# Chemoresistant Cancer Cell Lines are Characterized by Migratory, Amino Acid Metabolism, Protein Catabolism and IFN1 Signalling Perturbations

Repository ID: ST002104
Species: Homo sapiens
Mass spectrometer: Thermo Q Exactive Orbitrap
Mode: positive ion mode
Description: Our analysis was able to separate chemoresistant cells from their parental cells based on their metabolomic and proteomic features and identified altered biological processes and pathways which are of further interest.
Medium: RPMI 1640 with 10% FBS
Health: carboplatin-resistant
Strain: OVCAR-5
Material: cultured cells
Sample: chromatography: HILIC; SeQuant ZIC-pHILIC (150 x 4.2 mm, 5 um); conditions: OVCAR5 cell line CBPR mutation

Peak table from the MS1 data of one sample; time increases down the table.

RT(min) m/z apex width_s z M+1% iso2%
13.74 469.1978 2.1e6 16 - - -
13.74 451.9893 8.8e5 5 - - -
13.75 257.9945 3.1e6 14 - - -
13.75 361.0869 1.4e6 15 - - -
13.75 702.4953 8.8e5 23 - - -
13.77 261.6053 1.1e6 11 - - -
13.78 98.9843 2.8e6 8 - - -
13.78 144.9631 1.6e6 11 - - -
13.78 260.2162 1.0e6 13 - - -
13.78 92.0582 8.9e5 18 - - -
13.80 90.0550 2.1e6 15 - - -
13.80 336.0874 1.9e6 17 - - -
13.80 449.9907 1.5e6 15 - - -
13.80 285.2413 1.2e6 19 - - -
13.80 296.0655 1.2e6 15 - - -
13.80 363.0855 8.5e5 11 - - -
13.81 200.1130 3.1e6 15 - - -
13.81 221.0182 2.7e6 15 - - -
13.81 165.0757 2.3e6 15 - - -
13.81 515.2129 1.8e6 11 - - -
13.81 166.0623 9.7e5 15 - - -
13.81 111.0442 7.0e5 13 - - -
13.84 302.0742 3.1e6 14 - - -
13.84 697.5389 1.1e6 26 - - -
13.84 447.1787 1.1e6 10 - - -
13.84 164.9814 9.7e5 10 - - -
13.86 448.1749 3.5e6 12 - - -
13.86 98.9844 2.6e6 5 - - -
13.86 86.0966 2.3e6 5 - - -
13.86 283.1101 1.9e6 12 - - -
13.86 361.0582 1.8e6 15 - - -
13.86 262.6046 1.0e6 12 - - -
13.86 235.9255 1.0e6 22 - - -
13.87 258.0502 2.7e6 4 - - -
13.87 416.1561 2.0e6 11 - - -
13.87 147.0651 1.9e6 12 - - -
13.87 129.0547 1.8e6 11 - - -
13.87 227.6770 1.3e6 29 - - -
13.87 191.1027 1.0e6 11 - - -
13.87 504.7091 9.1e5 25 - - -
